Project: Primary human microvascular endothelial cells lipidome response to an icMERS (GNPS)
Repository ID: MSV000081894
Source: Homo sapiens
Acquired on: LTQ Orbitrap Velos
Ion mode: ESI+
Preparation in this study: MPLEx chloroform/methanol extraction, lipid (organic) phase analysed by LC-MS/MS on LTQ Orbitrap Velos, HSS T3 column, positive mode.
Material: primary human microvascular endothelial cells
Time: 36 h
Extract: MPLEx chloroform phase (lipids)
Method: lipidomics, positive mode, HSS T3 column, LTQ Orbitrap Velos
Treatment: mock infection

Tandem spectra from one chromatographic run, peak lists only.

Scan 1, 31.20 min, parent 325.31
(307.3233 100) (293.3308 5) (289.2813 18) (280.1472 4) (269.1904 13) (267.3155 6) (241.3058 12) (237.2715 3) (227.2072 10) (223.2820 3) (213.1821 11) (209.2078 3) (205.2196 3) (199.1996 8) (195.2103 3) (185.2034 7) (157.1297 5) (143.1782 4) (137.1804 2) (135.1158 3) (123.1564 3) (97.1000 3)

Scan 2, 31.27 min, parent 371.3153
(353.3588 1) (341.3608 4) (340.3572 5) (329.3257 1) (147.0653 16) (129.0547 100) (111.0440 92) (109.1011 2) (101.0596 42) (97.1009 2) (95.0854 2)

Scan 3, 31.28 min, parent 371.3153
(353.3063 5) (352.3297 3) (335.3434 1) (259.1798 100) (241.1324 29) (147.0462 31) (129.0190 37) (111.0671 9) (101.1175 1)

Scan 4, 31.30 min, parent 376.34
(359.9049 9) (359.2679 100) (358.4124 44) (341.1950 20) (331.2935 7) (325.2163 3) (321.0931 86) (317.3661 4) (313.3339 7) (302.2684 7) (293.2199 22) (288.2560 3) (271.0011 6) (265.1504 4) (250.2687 3) (209.1986 3) (157.1498 7) (151.0578 6) (137.0996 4) (123.1638 9) (113.0695 4) (99.0064 11)

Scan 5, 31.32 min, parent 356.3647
(339.3666 17) (338.3907 100) (324.3493 5) (321.3507 3) (312.3750 3) (311.3776 7) (308.3504 1) (301.2578 2) (300.3668 4) (298.2936 6) (296.3687 3) (295.3629 13) (286.2864 2) (282.2030 5) (280.2812 1) (275.0913 1) (268.0544 1) (244.2825 2) (231.1791 1) (226.2396 2) (215.1860 1) (90.1168 1)

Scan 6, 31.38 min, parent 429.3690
(412.2729 16) (411.3506 100) (401.4576 5) (397.3135 10) (393.4428 8) (383.3484 11) (373.2716 23) (371.3801 7) (369.2975 6) (359.1642 8) (345.3797 7) (341.0367 31) (317.1029 21) (311.3442 16) (303.3794 8) (300.3271 5) (215.0586 6) (205.1783 7) (191.2284 7) (163.0865 6) (149.1143 7) (123.1165 6)

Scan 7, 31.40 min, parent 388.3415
(371.3306 100) (370.3541 56) (353.3196 10) (346.2919 3) (342.2790 3) (337.3040 3) (333.3905 4) (332.3624 16) (316.3871 3) (311.1683 4) (303.3488 3) (282.1206 3) (253.2737 3) (230.2924 3) (220.2737 4) (206.1551 3) (195.0209 6) (171.1346 4) (165.1713 6) (133.0889 3) (123.0743 3) (88.0889 5)

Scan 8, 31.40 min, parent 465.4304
(447.4199 100) (429.4089 16) (205.1956 7) (193.1951 6) (191.1798 12) (177.1640 10) (165.1638 11) (163.1482 15) (151.1482 36) (149.1326 10) (139.1119 11) (137.1326 21) (137.0963 7) (135.1170 7) (125.1324 8) (123.1168 38) (121.1013 8) (111.1168 21) (111.0804 12) (109.1011 50) (97.1009 20) (95.0853 25)

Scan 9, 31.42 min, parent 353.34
(353.3408 100) (335.3329 6) (317.3205 5) (277.2877 2) (191.1797 7) (177.1637 3) (167.1427 3) (165.1639 3) (163.1481 4) (151.1482 9) (149.1327 13) (137.1325 7) (135.1171 4) (127.1117 3) (125.1324 5) (125.0961 7) (123.1168 13) (121.1011 5) (111.1167 11) (109.1011 20) (97.1010 10) (95.0853 8)

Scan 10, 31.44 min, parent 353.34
(336.3995 47) (335.3543 100) (317.3448 56) (309.3803 5) (297.2734 8) (295.3513 5) (233.2193 10) (209.2070 5) (177.1909 10) (167.0678 10) (163.1718 4) (149.1156 20) (139.1425 6) (137.1632 8) (135.1727 5) (127.0867 5) (125.1259 14) (123.1043 18) (111.0950 11) (109.1402 15) (83.1085 6) (81.0669 5)

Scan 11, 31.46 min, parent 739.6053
(722.5451 10) (721.6626 100) (714.7676 12) (693.6106 14) (681.3117 57) (679.5737 20) (665.6702 22) (642.5856 9) (641.5660 28) (627.5879 11) (610.0029 10) (607.5121 20) (537.3398 19) (535.4873 10) (533.4153 9) (525.4902 30) (500.3212 12) (447.3936 12) (399.4130 21) (393.3094 13) (265.2804 24) (227.2689 9)

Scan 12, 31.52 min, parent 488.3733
(453.3376 7) (345.2064 13) (251.1644 87) (233.1539 100) (215.1430 12) (209.1537 21) (205.1589 48) (195.1381 13) (191.1433 17) (187.1483 9) (181.0864 8) (177.0913 9) (165.1638 7) (163.1483 12) (163.1116 5) (149.1325 8) (149.0962 15) (135.1170 5) (135.0806 12) (123.0804 5) (121.1012 5) (109.1011 5)

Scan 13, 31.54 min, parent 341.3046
(323.3690 44) (305.3752 4) (299.2393 5) (285.9429 5) (285.2694 100) (281.2972 3) (267.3278 53) (249.3131 13) (229.2328 3) (215.2344 3) (201.2464 4) (165.1998 5) (155.1663 3) (151.1254 7) (137.1088 26) (135.1804 4) (123.1124 30) (113.1156 4) (111.1267 23) (109.1172 31) (95.1097 34) (81.1128 28)

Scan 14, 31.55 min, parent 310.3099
(293.2934 100) (292.2802 8) (275.2534 61) (268.2534 6) (254.2797 25) (240.2789 26) (226.2181 27) (212.2054 21) (198.1593 17) (193.2334 2) (191.2091 3) (184.1149 8) (181.0292 3) (170.1342 7) (153.2002 3) (151.1951 3) (149.1218 5) (142.1213 4) (139.1631 2) (137.1230 3) (125.1679 3) (109.1245 4)

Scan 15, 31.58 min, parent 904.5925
(887.8736 100) (886.9129 14) (886.1438 8) (875.4701 9) (874.4702 5) (850.9313 5) (843.8771 7) (819.7147 8) (817.8088 14) (781.3508 5) (755.6615 7) (719.8188 8) (666.5403 6) (627.7177 6) (623.6411 5) (554.5669 5) (385.1867 11) (341.3793 7) (286.9798 8) (255.2768 13) (227.2754 15) (220.9498 5)

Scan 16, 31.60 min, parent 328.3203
(311.1990 13) (310.3236 52) (298.3307 100) (296.2802 2) (292.2355 2) (275.3225 1) (269.2849 2) (252.9958 4) (252.2668 1) (251.2679 2) (242.2569 1) (240.2897 1) (226.1411 2) (212.2203 2) (203.1086 1) (197.2041 1) (183.1573 1) (117.0943 1) (114.0179 1) (72.0358 2)

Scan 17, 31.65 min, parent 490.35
(434.2540 20) (433.2495 3) (378.1913 100) (377.1877 35) (322.1288 21) (321.1249 17) (287.1651 4) (253.1718 5) (252.1677 10) (251.1646 3) (235.1600 6) (234.1575 12) (233.1536 6) (206.1626 5) (205.1596 4) (192.1461 3) (191.1080 4) (136.0831 3) (123.1170 4) (109.1007 2) (97.0647 3) (95.0854 3)

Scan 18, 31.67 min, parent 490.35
(473.3149 100) (472.3169 14) (455.2052 6) (434.2850 51) (433.3417 10) (431.4631 1) (378.2204 5) (377.2966 1) (347.2550 1) (329.2271 5) (273.1515 3) (151.0811 2)

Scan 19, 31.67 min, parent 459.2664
(403.2035 95) (402.2220 2) (385.1890 1) (367.4109 1) (366.4093 7) (347.1406 100) (340.3293 11) (339.3258 39) (329.1299 1) (291.0783 38) (253.1012 1) (212.2377 4) (197.0361 8) (175.1124 1) (149.0599 2) (149.0237 4) (123.1166 2) (109.1007 2) (97.1012 2) (91.0539 1)

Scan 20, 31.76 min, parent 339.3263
(321.3154 26) (303.3051 35) (283.1692 13) (257.2672 19) (256.2640 46) (247.2415 10) (165.1640 14) (163.1483 17) (151.1481 18) (149.1328 28) (141.1280 11) (137.1328 23) (135.1170 44) (123.1169 54) (121.1013 37) (113.0962 13) (111.1168 36) (109.1012 89) (107.0855 13) (97.1010 63) (95.0854 100) (93.0697 10)

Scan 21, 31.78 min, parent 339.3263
(322.2811 4) (321.2969 100) (309.3432 4) (303.2741 31) (293.2991 2) (283.2612 6) (279.2070 3) (265.3076 3) (255.2465 3) (251.1594 2) (225.2454 5) (207.2425 4) (177.2020 3) (165.1645 2) (163.1586 4) (151.1591 2) (149.1536 4) (137.1562 4) (125.1636 4) (123.1422 7) (111.0940 7) (81.0623 4)

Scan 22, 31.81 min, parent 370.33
(353.3517 6) (352.3682 100) (334.3943 26) (328.3404 11) (324.2796 6) (323.3627 7) (314.3281 2) (311.3036 1) (310.3345 8) (309.3709 1) (305.3113 2) (244.1941 2) (146.1702 1) (135.1531 1) (123.1246 1)

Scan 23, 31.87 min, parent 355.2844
(337.3520 100) (326.2733 5) (311.3765 6) (308.7444 5) (300.2878 9) (299.2085 81) (297.2891 4) (281.3055 9) (271.2396 9) (267.2396 12) (253.2894 7) (249.0205 4) (245.3070 5) (243.2538 95) (242.1978 32) (233.2378 28) (226.8395 4) (183.2092 3) (170.2061 7) (131.1191 48) (113.0351 13) (97.1013 5)

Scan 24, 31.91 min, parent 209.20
(192.2430 1) (191.1090 95) (182.2053 7) (167.0351 59) (165.1429 1) (163.1701 2) (151.1576 3) (149.0847 100) (139.1325 4) (135.0942 2) (121.1474 2)

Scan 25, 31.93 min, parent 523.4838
(506.5318 19) (505.4903 100) (491.5193 3) (487.4972 17) (477.5070 14) (467.5298 3) (465.4368 25) (463.5172 9) (459.5331 7) (449.5164 7) (435.4183 9) (405.6681 4) (379.3575 3) (365.4413 3) (353.3761 4) (307.2633 3) (293.3093 3) (281.3217 3) (279.2760 3) (213.0440 3) (207.2622 3) (123.1572 3)

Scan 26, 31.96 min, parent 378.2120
(363.3350 10) (360.3252 6) (322.1285 100) (321.1255 25) (292.2992 5) (266.0664 47) (265.1431 6) (265.0625 32) (244.3087 3) (189.1757 3) (186.9923 3) (167.1169 3) (167.1107 3) (141.0305 3) (140.1066 5) (123.1167 5) (110.1036 4) (109.1009 5) (107.1342 4) (99.0448 3)

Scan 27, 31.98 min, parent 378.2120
(361.2638 27) (360.3141 72) (333.3651 6) (332.3993 5) (322.2575 100) (311.3790 6) (304.2826 6) (296.1523 6) (294.3462 8) (272.0672 5) (266.2262 13) (252.3110 5) (248.1621 8) (165.2160 6) (157.0988 6) (155.1353 7) (151.1835 6) (142.1293 11) (115.1506 11) (111.1445 10) (101.1383 7) (99.1040 11)

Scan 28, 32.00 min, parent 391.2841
(373.3621 8) (335.4001 1) (307.3178 2) (293.3329 1) (279.1630 76) (265.2181 1) (261.0961 19) (233.1477 2) (167.0264 19) (149.0306 100) (113.1295 27) (71.0740 10)

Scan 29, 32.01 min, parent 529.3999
(473.2815 74) (417.2188 100) (361.1568 11) (267.1145 12) (211.0521 7) (171.1381 1)

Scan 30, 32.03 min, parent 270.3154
(253.2374 36) (252.2932 100) (242.2198 16) (235.1154 7) (234.2700 26) (228.1253 21) (227.2850 16) (225.2141 8) (217.1873 5) (210.2163 10) (206.1315 4) (197.2455 9) (195.0627 9) (158.1865 42) (154.0101 7) (150.1910 4) (147.1317 7) (139.1199 3) (121.1199 3) (109.1400 5) (69.0479 4) (57.0752 90)

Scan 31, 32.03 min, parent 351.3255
(351.3232 96) (333.3155 58) (315.3047 19) (249.2215 21) (221.1901 19) (207.1745 24) (183.1381 78) (179.1798 30) (179.1434 23) (165.1640 30) (165.1273 30) (155.1068 21) (151.1482 47) (141.0912 26) (137.1326 100) (137.0963 20) (123.1169 85) (113.0597 42) (111.1168 34) (109.1012 79) (97.1009 38) (95.0853 56)

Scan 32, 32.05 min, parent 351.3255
(333.3223 100) (315.3460 15) (305.3004 12) (281.2979 9) (267.2587 16) (263.2778 4) (253.1900 12) (249.2592 7) (239.2261 11) (235.2085 6) (225.1440 10) (221.1903 8) (211.1464 6) (207.1853 13) (197.1716 7) (183.1560 8) (179.1912 7) (165.1787 8) (151.1386 7) (137.1349 8) (123.0950 8) (109.1134 5)

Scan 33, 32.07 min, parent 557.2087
(548.8790 6) (540.2339 100) (539.3195 38) (537.3270 1) (525.4861 1) (522.3696 3) (521.4719 2) (515.4803 2) (501.3341 42) (500.4642 6) (499.3617 2) (483.4888 2) (471.5205 1) (445.3492 3) (442.2373 2) (427.4575 2) (371.3334 2) (340.0409 15) (295.0102 2) (283.2723 1) (271.3186 2) (183.1827 15)

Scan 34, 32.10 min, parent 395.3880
(377.3773 12) (253.2532 9) (233.2272 11) (193.1955 14) (191.1797 26) (179.1798 12) (177.1642 11) (167.1430 10) (165.1640 35) (163.1485 11) (151.1483 100) (149.1326 24) (137.1327 54) (135.1168 13) (127.1119 24) (125.1325 26) (123.1169 83) (121.1013 11) (111.1168 66) (109.1012 82) (97.1010 60) (95.0854 43)

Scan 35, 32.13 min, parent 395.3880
(377.3233 100) (359.3591 26) (339.2820 7) (335.3298 12) (293.1986 6) (253.3111 6) (251.3092 9) (235.2774 7) (233.1860 12) (225.2492 7) (207.1679 6) (191.1335 11) (179.1808 11) (165.1420 18) (151.1168 48) (137.0935 15) (125.1382 9) (123.0972 20) (111.0929 11) (109.0644 19) (97.0663 9) (95.0661 12)

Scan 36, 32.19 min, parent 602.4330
(593.6182 16) (585.4444 48) (584.4988 21) (583.5677 14) (570.0928 9) (567.5070 8) (566.4116 10) (557.4105 8) (546.4343 8) (545.5380 4) (544.4874 5) (543.2981 7) (539.4073 7) (529.5125 5) (528.5935 4) (515.3290 100) (507.4973 6) (499.4660 4) (440.7260 4) (339.2808 10) (314.1932 4) (313.3196 5)

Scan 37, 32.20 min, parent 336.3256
(336.3279 100) (319.3001 53) (301.2892 36) (175.1485 7) (163.1485 7) (161.1329 9) (151.1486 8) (149.1329 9) (147.1171 8) (142.1228 6) (137.1328 9) (135.1171 12) (133.1014 7) (128.1072 8) (123.1170 16) (121.1013 12) (114.0914 9) (111.1169 11) (109.1012 23) (98.0962 6) (97.1011 17) (95.0854 26)

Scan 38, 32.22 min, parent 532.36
(476.2628 62) (475.2614 8) (465.1231 2) (451.9276 2) (421.3437 2) (420.2014 100) (419.1974 27) (378.1318 2) (364.1701 13) (363.1703 8) (307.0637 2) (274.1105 3) (269.3054 3) (244.8731 2) (121.1005 2) (99.0543 2)

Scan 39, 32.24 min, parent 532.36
(517.4700 2) (516.7597 1) (515.4285 10) (514.5117 14) (513.5287 4) (497.4424 3) (496.4645 2) (490.2853 1) (477.0918 1) (476.3156 100) (475.4598 15) (474.5095 4) (473.4942 2) (472.4772 3) (455.2455 1) (447.4618 1) (444.2659 1) (420.3160 10) (419.3409 5) (269.2080 1) (265.3328 1) (209.1908 1)

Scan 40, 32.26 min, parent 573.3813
(564.5614 3) (556.4151 5) (555.4062 100) (538.5439 4) (537.4546 10) (531.3644 7) (529.5192 2) (527.4326 4) (525.3896 2) (522.6664 3) (517.2695 11) (515.5273 10) (514.8491 3) (513.3929 5) (501.3524 3) (499.3832 3) (498.5242 2) (497.3817 2) (461.3405 5) (425.0323 2) (335.2940 4) (305.2545 2)

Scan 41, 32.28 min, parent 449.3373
(432.4229 5) (431.4519 100) (430.4760 4) (421.4070 3) (404.4756 3) (403.4715 5) (393.3630 15) (391.4814 11) (389.4528 10) (376.3915 3) (375.3743 6) (309.2490 2) (291.3315 3) (221.2386 2) (207.1626 3) (193.2163 3) (191.1935 4) (179.1212 2) (167.1913 3) (165.1778 6) (149.1845 3) (123.1497 7)

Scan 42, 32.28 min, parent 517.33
(474.3075 2) (461.2738 61) (460.2694 14) (443.2708 14) (405.2099 100) (404.2072 56) (403.2036 9) (387.2085 17) (349.1470 13) (348.1445 12) (347.1411 4) (331.1458 3) (227.2010 5)

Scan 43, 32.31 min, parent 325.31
(325.3077 100) (307.2999 37) (289.2892 9) (282.3157 3) (163.1486 3) (149.1326 7) (139.1117 2) (137.1327 3) (135.1170 7) (135.0807 2) (125.1322 2) (125.0962 3) (123.1170 7) (121.1012 5) (111.1168 6) (111.0808 3) (109.1011 9) (107.0856 2) (97.1010 8) (97.0647 3) (95.0854 11) (93.0696 2)

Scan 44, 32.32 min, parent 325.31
(307.3459 100) (293.3642 8) (289.3057 38) (280.2447 6) (269.2687 10) (267.2596 7) (265.3224 7) (257.2654 36) (255.2032 9) (241.1713 5) (207.2147 3) (205.2594 4) (191.1454 6) (177.0911 5) (137.1371 7) (135.1502 5) (123.1121 12) (121.0885 5) (95.1285 9) (83.0912 4) (81.0747 5) (69.0534 27)

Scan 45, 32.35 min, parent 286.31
(269.2927 71) (268.3247 100) (251.2559 4) (230.2576 3) (229.2375 2) (227.2418 5) (226.1317 11) (224.0985 3) (203.2555 4) (202.0170 4) (177.1879 5) (176.1909 2) (171.1557 2) (169.0981 3) (167.2040 2) (166.0228 2) (164.1974 5) (155.1453 5) (152.8365 3) (147.1183 2) (135.1329 2) (97.1293 5)

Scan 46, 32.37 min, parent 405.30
(388.2267 8) (387.3492 100) (369.4477 8) (349.2308 33) (348.2833 10) (347.3419 16) (335.4034 9) (321.3421 11) (307.2941 19) (293.2608 21) (289.1605 10) (279.2243 20) (275.1425 54) (265.1192 23) (261.1261 41) (247.0890 34) (151.1323 9) (149.0641 22) (127.0606 47) (123.0854 13) (113.0927 41) (85.1085 29)

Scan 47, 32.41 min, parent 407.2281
(389.3930 40) (388.4542 5) (371.3910 6) (363.4306 2) (351.2383 5) (347.4264 2) (305.2691 2) (295.0746 100) (281.2769 2) (277.1572 7) (267.1657 2) (263.3065 2) (249.2159 3) (205.2524 2) (193.2183 2) (182.9733 45) (165.0761 8) (151.1421 5) (137.0952 6) (123.1040 8) (111.1121 4) (109.1072 2)

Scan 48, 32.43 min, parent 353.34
(353.3397 100) (335.3320 9) (317.3204 8) (277.2894 5) (191.1799 12) (167.1433 6) (165.1640 4) (163.1484 6) (151.1482 13) (149.1326 21) (137.1325 10) (135.1169 6) (127.1119 5) (125.1325 7) (125.0962 13) (123.1169 16) (121.1011 6) (111.1167 16) (109.1011 34) (107.0854 6) (97.1010 16) (95.0853 13)

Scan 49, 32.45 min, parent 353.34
(336.3781 44) (335.3463 100) (317.3358 58) (297.2945 7) (295.3409 6) (277.3266 7) (233.2826 11) (207.1823 7) (205.2476 5) (193.1738 7) (191.1613 32) (177.1409 8) (167.1532 7) (165.1422 9) (163.1812 8) (151.1405 13) (149.1131 25) (125.0852 13) (123.1434 15) (111.1456 12) (109.0862 19) (83.0695 7)

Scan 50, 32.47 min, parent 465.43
(447.4200 100) (429.4090 16) (233.2267 4) (205.1954 7) (191.1799 10) (179.1793 5) (177.1639 6) (165.1639 8) (163.1483 11) (151.1483 29) (149.1328 8) (139.1118 8) (137.1327 15) (127.1119 4) (125.1324 8) (123.1169 26) (121.1013 5) (111.1167 13) (111.0805 9) (109.1011 37) (97.1009 12) (95.0853 17)

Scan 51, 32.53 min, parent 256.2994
(239.8078 8) (239.1929 100) (238.2995 21) (221.2090 92) (203.1811 38) (201.1786 2) (200.1939 4) (196.2311 7) (195.2021 1) (184.2216 4) (183.1078 4) (170.2021 1) (169.0890 4) (165.1147 5) (159.0249 1) (157.1729 5) (155.1805 2) (137.1385 15) (135.1206 3) (123.0699 6) (95.0658 2) (56.9783 2)

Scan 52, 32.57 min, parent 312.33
(295.2652 27) (294.3224 100) (276.2187 22) (270.2367 10) (266.2590 5) (257.2227 17) (256.3095 98) (255.1460 8) (253.2213 6) (241.2511 8) (240.2606 52) (235.2417 10) (234.1677 5) (213.2701 7) (209.1408 4) (200.2100 5) (183.2118 6) (181.1017 7) (138.1750 6) (125.1157 9) (123.1541 5) (109.0336 6)

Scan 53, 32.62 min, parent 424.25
(407.3388 25) (406.4212 100) (405.4573 5) (389.3923 5) (388.4621 7) (382.4287 3) (378.4534 28) (376.6803 3) (368.3096 9) (365.3344 5) (364.3752 5) (350.4162 3) (348.3518 2) (340.3954 3) (339.2682 2) (332.0938 2) (326.3891 2) (324.3204 5) (312.2743 3) (294.2892 2) (265.2608 2) (195.1138 2)

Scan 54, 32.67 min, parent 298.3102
(281.2975 34) (280.2638 100) (270.2867 9) (267.3122 9) (263.2903 10) (256.2659 53) (245.3113 6) (242.2417 9) (239.2004 3) (221.1520 5) (198.1771 9) (193.1147 3) (176.2141 3) (175.1638 4) (170.2157 8) (169.2028 3) (151.1349 3) (111.1079 8) (109.1017 5) (97.1004 5) (95.1244 4) (74.0129 4)

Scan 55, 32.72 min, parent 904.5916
(887.8270 100) (886.8660 28) (874.9294 93) (874.0632 78) (861.0862 11) (852.2767 11) (846.8635 22) (845.6539 21) (828.6716 11) (819.7225 20) (817.8333 20) (752.3588 13) (719.7776 13) (658.6915 11) (650.0870 14) (643.4599 14) (635.4873 17) (605.6035 12) (287.1115 13) (283.2765 48) (255.2494 88) (227.1924 72)

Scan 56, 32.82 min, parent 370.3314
(353.3346 12) (352.3578 100) (335.3834 3) (334.3178 24) (328.3515 9) (324.3823 3) (323.3154 6) (311.3607 2) (310.3546 3) (244.1633 2) (165.1232 1) (124.0767 1) (123.1277 2) (109.1414 2) (95.1058 4) (81.0608 2)

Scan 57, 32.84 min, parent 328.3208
(311.3364 57) (310.3585 34) (299.3211 3) (298.3282 100) (293.3242 2) (282.3337 4) (269.1364 2) (268.3353 1) (255.3056 2) (253.2382 1) (251.1163 3) (215.2633 1) (212.2623 1) (198.2512 2) (184.1794 1) (97.1215 2) (72.0037 1)

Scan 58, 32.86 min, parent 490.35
(473.3424 100) (455.3380 13) (445.7328 1) (434.3072 4) (432.4448 3) (431.3459 2) (379.3431 1) (378.3271 2) (368.8772 1) (329.2615 11) (305.2712 2) (273.1147 4) (151.1583 5)

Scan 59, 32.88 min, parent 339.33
(322.3991 3) (321.3037 100) (307.3577 4) (303.3453 32) (283.2582 11) (279.3192 4) (269.2436 3) (265.3333 5) (255.2790 4) (247.2280 4) (225.2587 7) (221.1509 3) (199.0237 4) (185.0601 4) (151.0774 5) (149.1443 4) (137.1419 7) (135.1018 4) (123.1621 5) (121.1568 5) (109.1467 5) (95.0801 6)

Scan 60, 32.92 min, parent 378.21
(372.0810 40) (367.2693 39) (363.3397 57) (360.3256 100) (303.1785 37) (292.3004 49) (274.0498 36) (187.0302 37) (101.0595 43) (97.0644 49) (95.9409 35)

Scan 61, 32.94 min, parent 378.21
(361.3107 56) (360.4141 100) (359.2960 13) (343.2829 15) (342.3475 14) (322.2345 41) (320.3246 21) (294.2628 11) (292.2662 14) (276.3177 17) (247.9509 12) (240.9610 10) (234.2013 12) (223.1490 15) (192.2156 23) (180.2178 11) (179.1766 9) (139.1111 11) (125.0419 10) (123.0885 25) (113.1017 9) (111.1151 12)

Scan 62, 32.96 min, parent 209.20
(191.0514 93) (182.1227 10) (173.2016 2) (167.0134 53) (163.1608 2) (153.1313 2) (151.1120 4) (149.8536 1) (148.9864 100) (145.1491 2) (139.1707 5) (121.0611 1)

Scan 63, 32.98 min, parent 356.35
(356.3524 100) (339.3262 2) (338.3425 36) (328.3572 4) (326.3416 3) (314.3424 3) (296.3330 2) (295.3003 2) (288.7468 1) (286.0077 1) (284.3312 2) (282.3161 3) (282.2793 5) (270.3154 2) (246.0085 1) (151.9538 1) (142.1750 1) (127.8703 1) (126.9318 1) (109.1012 1) (95.0853 1)
